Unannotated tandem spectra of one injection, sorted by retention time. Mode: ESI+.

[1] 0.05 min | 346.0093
54.0145	48
70.0653	226
71.9296	71
72.9374	113
84.0814	43
90.9475	70
112.0995	999
115.9791	83
132.9452	72
142.8331	49
225.1520	47
231.0152	57
243.0069	98
302.0175	366

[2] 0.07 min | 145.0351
84.9599	200
97.0075	101
98.0964	15
102.9702	62
116.9657	18
120.9807	12
121.9661	65
122.0192	999
126.9552	19

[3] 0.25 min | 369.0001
74.0967	62
80.9479	236
82.9451	66
96.9219	449
112.8955	294
114.8928	209
123.0366	46
140.0681	999
141.0717	333
142.0727	65
158.0442	54
164.0301	69
164.9310	126
167.0864	46
191.0400	395
191.0758	327
200.0397	72
207.0128	83
207.0497	92
249.0250	76
251.1356	217
369.0023	475

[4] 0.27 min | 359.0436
62.9821	92
96.9216	31
132.0030	89
134.0187	49
138.0524	39
146.0185	36
160.0344	35
189.0610	24
191.0401	30
199.9904	180
204.0243	123
226.0064	30
243.0329	20
255.0324	85
257.0480	82
269.0481	539
270.0509	25
283.0279	18
287.0586	159
301.0377	117
315.0534	47
359.0436	999

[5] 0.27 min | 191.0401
62.9821	56
173.0296	254
174.0146	11
174.0325	6
191.0401	999

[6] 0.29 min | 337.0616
62.9821	41
80.9479	35
132.0031	193
138.0525	80
140.0680	53
146.0187	63
160.0343	35
164.0294	39
175.0453	101
178.0085	64
189.0612	22
203.0764	161
204.0242	310
217.0560	75
221.0872	59
233.0506	61
235.0662	21
247.0662	64
261.0453	33
265.0647	24
279.0558	177
337.0614	999

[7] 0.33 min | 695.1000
97.8748	30
112.8963	33
132.0031	41
179.9902	35
199.9906	73
203.0759	34
204.0244	169
269.0479	220
279.0571	37
287.0592	59
301.0368	50
322.6895	32
337.0616	813
338.0660	44
359.0437	999
381.0181	49
403.0063	215
422.1487	32

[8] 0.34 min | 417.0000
62.9821	33
80.9481	25
85.9438	21
135.0026	26
199.9902	256
226.0455	33
255.0314	85
323.0202	41
353.0295	26
359.0443	104
381.0255	999
381.0744	38

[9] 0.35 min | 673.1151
69.9206	11
88.0187	14
129.9104	11
132.0028	48
183.9404	13
199.9905	75
203.0759	52
204.0241	83
210.9546	13
217.0555	16
225.9133	13
247.0652	29
279.0561	27
292.7390	14
295.1342	13
315.0792	682
316.0835	18
337.0616	999
338.0644	31
359.0429	22
381.0249	371
382.0253	18

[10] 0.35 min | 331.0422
56.9652	427
72.9599	73
125.1072	117
142.0176	107
144.0331	68
162.0075	60
164.0229	152
172.0280	70
181.0651	89
199.0751	259
201.0541	109
211.1046	60
217.0860	98
225.0546	718
231.0652	96
243.0650	800
251.0341	65
261.0754	162
269.0442	381
287.0545	999
288.0574	67
305.0650	363

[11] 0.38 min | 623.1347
56.9652	30
125.1072	14
164.0230	18
199.0754	42
200.0224	14
201.0550	18
217.0860	26
225.0545	157
231.0659	12
243.0649	191
244.0686	10
245.0440	14
251.0332	13
261.0750	50
269.0441	110
271.0237	10
287.0544	430
288.0576	26
305.0648	161
331.0443	999
332.0480	50
349.0552	58

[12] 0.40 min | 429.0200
56.9652	89
125.1074	35
136.0622	64
148.0277	14
164.0234	18
181.0649	16
199.0751	94
217.0857	44
225.0547	254
231.0651	40
243.0652	329
245.0431	19
261.0755	90
269.0443	180
271.0243	17
287.0544	540
288.0571	22
305.0649	239
306.0664	16
331.0445	999
332.0468	51
349.0537	66

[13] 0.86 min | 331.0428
56.9652	388
72.9599	67
142.0177	53
144.0333	67
146.9184	37
164.0223	171
172.0280	41
178.1541	40
182.0339	37
199.0753	166
201.0553	58
208.0755	43
217.0865	62
225.0550	715
231.0667	47
243.0652	751
261.0756	83
269.0439	388
282.8036	46
287.0543	999
305.0644	347
331.0469	456

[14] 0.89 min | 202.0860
156.0807	157
157.0754	20
184.0756	999
185.0793	71
202.0861	387

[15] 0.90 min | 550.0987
112.0994	54
141.1043	10
144.0815	15
146.0598	167
159.0908	11
188.0704	999
189.0737	43
205.0969	258
302.0179	85
346.0096	40

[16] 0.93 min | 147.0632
91.0542	71
117.0573	18
118.0650	999
119.0684	156
147.0634	57

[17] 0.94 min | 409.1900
146.0601	107
188.0703	999
205.0974	322
403.4917	60

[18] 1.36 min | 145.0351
78.9972	12
84.9597	144
88.0395	11
97.0075	100
98.0966	10
102.9700	22
118.0649	193
120.9803	10
121.9663	13
122.0191	999

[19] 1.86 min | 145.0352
78.9971	12
84.9598	157
97.0076	101
98.0964	13
102.9702	36
104.0087	14
118.0648	11
122.0192	999

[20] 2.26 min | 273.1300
58.0656	224
81.0701	23
123.1168	47
273.1307	999

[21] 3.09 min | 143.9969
56.9651	22
60.9581	29
78.9973	29
79.0181	16
84.9598	999
97.0077	255
98.0964	18
102.0126	17
102.9482	25
102.9703	203
104.0090	14
120.0236	564
120.9649	13
120.9805	100
121.9662	67
122.0192	885
134.0122	22

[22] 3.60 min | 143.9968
60.9580	83
60.9870	14
61.9061	11
78.9973	23
79.0179	24
84.9597	868
97.0076	234
98.0965	22
102.0131	12
102.9481	13
102.9702	239
104.0083	16
120.0235	557
120.9808	113
121.9660	84
122.0191	999

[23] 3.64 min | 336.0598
76.9995	159
93.8867	189
146.1108	162
286.1780	203
336.0632	999

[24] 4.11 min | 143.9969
56.9653	48
60.9580	53
78.9972	29
79.0180	50
80.9929	14
84.9598	798
88.0232	28
97.0076	179
98.0961	14
102.0128	18
102.9703	174
120.0236	407
120.8921	10
120.9648	14
120.9808	86
121.0272	20
121.9661	129
122.0192	999
134.0125	29

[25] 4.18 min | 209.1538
52.0378	38
65.0567	39
84.9597	344
102.9704	85
143.9966	53
149.0600	95
157.0938	45
209.1535	999

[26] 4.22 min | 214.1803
84.9598	32
88.0754	31
90.9032	110
95.0854	48
105.8788	35
131.9296	343
131.9740	39
140.9998	33
141.0448	25
149.9405	999
153.1570	29
172.9557	35
173.0012	36
176.9385	41
196.1279	29

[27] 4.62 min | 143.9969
56.9652	23
60.9581	58
62.9295	83
71.9520	12
78.9971	20
79.0180	98
84.9598	714
85.0282	22
88.0232	70
97.0077	212
102.0129	14
102.9704	174
103.9556	61
104.0081	13
120.0237	396
120.9649	27
120.9809	80
121.9661	518
122.0192	999

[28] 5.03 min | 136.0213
67.0546	21
70.9422	26
71.1056	14
76.9331	15
79.0545	17
88.9525	24
91.0542	24
93.0699	23
95.0857	15
107.0855	37
118.0649	19
121.0886	22
136.0214	999

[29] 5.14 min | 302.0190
70.0654	214
71.9296	42
72.9373	106
84.9597	44
90.9477	135
97.0761	30
99.0915	44
99.9480	84
101.9635	29
112.0994	999
113.9635	26
114.9350	76
115.9794	34
116.9507	71
117.9586	28
130.9668	36
132.9457	35
161.9852	27
174.0090	38
243.0058	33
256.8818	38
302.0191	88

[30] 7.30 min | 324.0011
83.0854	58
102.9193	49
107.0577	86
158.9586	53
181.9511	64
182.9952	53
196.9978	101
198.9534	199
212.9692	205
238.0009	92
239.0080	116
251.9811	67
264.9875	999
281.9893	66
282.9997	73
324.0005	309

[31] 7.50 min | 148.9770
54.0649	115
67.0129	129
67.9446	135
90.9035	187
105.0334	210
121.0289	999

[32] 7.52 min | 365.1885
62.9224	50
66.9746	46
257.2278	65
279.1031	218
281.1199	299
283.1349	80
299.1304	289
301.1461	999
319.1559	772
355.2917	64

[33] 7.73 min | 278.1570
57.0548	22
57.0701	28
204.0013	27
278.1567	999

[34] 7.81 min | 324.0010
91.0267	41
97.1010	41
105.0425	48
107.0577	70
112.9293	50
125.1384	37
158.9589	66
181.9510	137
182.9946	55
195.9667	52
196.9394	76
196.9984	161
198.9537	210
212.9700	184
238.0011	69
239.0081	174
264.9878	999
265.9914	49
281.9908	47
282.9993	60
301.2995	37
324.0025	232

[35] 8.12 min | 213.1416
88.0758	39
90.9032	116
108.9135	12
129.0478	15
130.9328	10
131.9297	366
141.0002	16
145.0430	20
148.9436	50
149.9404	999
167.9510	44
172.9561	41
195.1301	14
213.1421	80

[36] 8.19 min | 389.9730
132.0031	809
146.0186	539
149.8983	77
204.9409	92
253.0246	106
273.9619	295
279.0030	394
291.9725	999
301.9934	574
304.9793	128
321.9835	383
345.9835	603
363.9992	69
389.9729	361

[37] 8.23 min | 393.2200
87.9099	30
254.2021	36
307.1346	194
309.1506	214
311.1658	138
327.1613	138
329.1774	999
330.1797	57
347.1886	460

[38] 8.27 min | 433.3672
198.9303	33
281.9138	37
308.8595	36
309.1511	162
311.1672	69
312.2906	41
327.1612	150
329.1767	999
330.7829	36
347.1887	507
388.1894	43
415.3558	61

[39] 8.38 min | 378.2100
55.9351	48
111.9204	72
218.8681	89
237.1451	69
333.1497	100
335.1658	472
337.1825	976
353.1771	132
355.1934	999

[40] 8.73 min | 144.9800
62.9294	197
80.9396	10
103.9554	103
121.9661	999
144.9821	34

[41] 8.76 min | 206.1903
58.0656	7
72.9372	5
80.9480	48
113.9638	83
114.9656	36
115.9641	409
116.0528	25
116.9720	34
120.9616	6
121.0884	25
131.9738	43
132.9762	24
133.9745	164
148.0869	8
148.1117	7
156.9905	9
163.1352	8
165.9909	29
184.0015	42
193.1352	6
206.1904	999

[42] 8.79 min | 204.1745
58.0656	8
72.9374	56
90.9475	28
112.9669	31
113.9637	725
121.0886	9
130.9773	28
131.9742	358
145.1014	19
148.1120	29
154.9901	68
174.1278	18
187.1479	35
188.1436	8
204.1747	999

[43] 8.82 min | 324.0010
80.9483	58
97.1007	63
97.8699	47
107.0580	62
158.9585	81
181.9530	67
196.9983	87
198.9536	271
212.9676	80
220.9988	71
239.0092	112
254.7529	59
264.9874	999
290.0877	61
318.0456	57
324.0009	95

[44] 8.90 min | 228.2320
56.2803	61
116.3315	68
128.4816	66
184.6364	78
211.1258	296
228.2322	999

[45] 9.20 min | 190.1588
149.0230	144
150.1169	19
190.1589	999

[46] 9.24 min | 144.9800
62.9294	195
103.9554	103
120.9649	14
121.9661	999
144.9823	29

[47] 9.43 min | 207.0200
52.9240	24
60.9110	29
115.9640	999
116.9715	39
133.9745	414
165.9906	45
184.0014	147
193.9480	32

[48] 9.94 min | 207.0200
102.9559	14
115.9640	999
116.9724	19
133.9744	326
156.9903	17
165.9911	70
184.0020	102

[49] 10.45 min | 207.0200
91.9112	35
102.9559	19
106.0871	21
115.9640	999
116.9723	34
133.9747	336
156.9905	36
165.9903	38
184.0013	102

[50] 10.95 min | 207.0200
62.9937	18
115.9640	999
116.9723	39
133.9745	319
156.9902	26
165.9908	75
184.0020	130

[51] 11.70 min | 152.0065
88.0044	999
89.0022	93
97.0094	742
98.0073	125
100.0139	174
106.0140	112
115.9637	132

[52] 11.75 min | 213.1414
62.9648	13
66.0496	12
88.0754	17
90.9033	105
110.0964	18
119.9349	14
129.0478	257
131.0269	32
131.9298	317
145.0426	352
147.0217	27
148.9434	17
149.9403	760
167.9509	66
170.1907	24
171.0916	14
172.9563	50
179.0999	62
195.1316	223
196.1335	20
197.1102	84
213.1414	999

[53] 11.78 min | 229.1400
90.9768	102
92.9809	24
124.0871	14
148.0867	120
153.1384	45
164.9907	24
168.0703	19
179.0061	75
180.0015	12
188.1199	12
189.0065	14
189.1135	49
205.0036	12
206.0170	15
207.0024	90
207.0175	90
210.9714	11
211.1260	999
211.2533	10
212.1283	58
213.1130	15
229.1400	252

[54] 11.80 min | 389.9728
63.0331	53
90.9767	442
104.9923	54
130.9948	61
132.0033	777
146.0186	477
149.8981	136
169.9251	99
204.9405	134
218.9559	83
250.9450	61
253.0245	112
258.7448	66
273.9620	287
279.0037	412
291.9724	999
301.9932	448
304.9799	83
321.9845	125
339.9808	71
345.9833	476
389.9700	429

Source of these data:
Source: Rattus norvegicus
Instrument: Q Exactive
Preparation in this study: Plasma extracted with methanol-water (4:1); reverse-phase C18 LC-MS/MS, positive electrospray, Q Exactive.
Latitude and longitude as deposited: 40.10 N, 102.50 W
Strain: Sprague-Dawley
Method: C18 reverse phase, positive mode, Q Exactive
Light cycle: circadian disruption
Treatment: prebiotic diet
Time: day 60
Material: blood plasma
Extract: methanol-water (4:1)
Title: ONR Primary - Rat - plasma
Tags: GNPS, ONR, sleep, metabolomics
Repository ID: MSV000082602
